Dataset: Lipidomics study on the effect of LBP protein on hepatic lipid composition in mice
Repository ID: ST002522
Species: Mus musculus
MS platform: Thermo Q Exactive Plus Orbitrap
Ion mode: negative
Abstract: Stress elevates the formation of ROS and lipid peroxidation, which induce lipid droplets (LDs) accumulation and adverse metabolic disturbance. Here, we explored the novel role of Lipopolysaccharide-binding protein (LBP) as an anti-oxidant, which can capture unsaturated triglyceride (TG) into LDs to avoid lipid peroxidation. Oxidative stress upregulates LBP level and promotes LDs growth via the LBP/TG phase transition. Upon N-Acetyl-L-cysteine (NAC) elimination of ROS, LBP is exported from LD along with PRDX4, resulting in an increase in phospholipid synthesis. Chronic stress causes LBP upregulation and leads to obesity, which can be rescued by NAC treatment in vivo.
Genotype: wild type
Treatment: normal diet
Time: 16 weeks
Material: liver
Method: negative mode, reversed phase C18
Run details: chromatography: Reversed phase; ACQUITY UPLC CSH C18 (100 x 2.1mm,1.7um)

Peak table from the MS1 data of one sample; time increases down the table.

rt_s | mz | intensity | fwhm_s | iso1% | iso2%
1054 | 511.849 | 4.0e4 | 46 | - | -
1054 | 379.080 | 3.8e4 | 16 | - | -
1054 | 216.017 | 3.7e4 | 33 | - | -
1058 | 266.762 | 7.8e4 | 30 | - | -
1058 | 214.987 | 4.9e4 | 44 | - | -
1058 | 267.846 | 4.3e4 | 138 | - | -
1058 | 249.148 | 3.6e4 | 177 | - | -
1059 | 502.846 | 4.9e4 | 49 | - | -
1060 | 315.831 | 7.1e4 | 53 | - | -
1060 | 413.886 | 3.8e4 | 71 | - | -
1060 | 456.811 | 3.4e4 | 63 | - | -
1062 | 562.146 | 5.9e4 | 76 | - | -
1062 | 228.901 | 5.1e4 | 66 | - | -
1062 | 230.898 | 4.8e4 | 85 | - | -
1062 | 537.094 | 3.9e4 | 79 | - | -
1062 | 564.143 | 3.7e4 | 20 | - | -
1062 | 422.834 | 3.5e4 | 22 | - | -
1063 | 987.785 | 5.5e4 | 19 | - | -
1063 | 1102.872 | 3.9e4 | 49 | - | -
1063 | 527.868 | 3.7e4 | 19 | - | -
1065 | 827.386 | 3.9e4 | 32 | - | -
1065 | 358.859 | 3.3e4 | 7 | - | -
1065 | 311.167 | 3.2e4 | 8 | - | -
1066 | 285.169 | 3.3e4 | 24 | - | -
1066 | 299.148 | 3.2e4 | 23 | - | -
1066 | 370.884 | 3.2e4 | 10 | - | -
1067 | 205.070 | 3.6e4 | 22 | - | -
1069 | 295.189 | 3.3e4 | 19 | - | -
1069 | 1092.299 | 3.3e4 | 18 | - | -
1070 | 490.821 | 3.9e4 | 38 | - | -
1070 | 527.065 | 3.2e4 | 37 | - | -
1071 | 317.829 | 6.0e4 | 103 | - | -
1071 | 296.229 | 3.5e4 | 48 | - | -
1073 | 214.953 | 5.8e4 | 29 | - | -
1073 | 297.169 | 4.1e4 | 160 | - | -
1073 | 422.834 | 3.8e4 | 19 | - | -
1073 | 214.013 | 3.4e4 | 14 | - | -
1074 | 253.808 | 5.8e4 | 59 | - | -
1074 | 300.918 | 4.0e4 | 126 | - | -
1074 | 223.132 | 3.3e4 | 49 | - | -
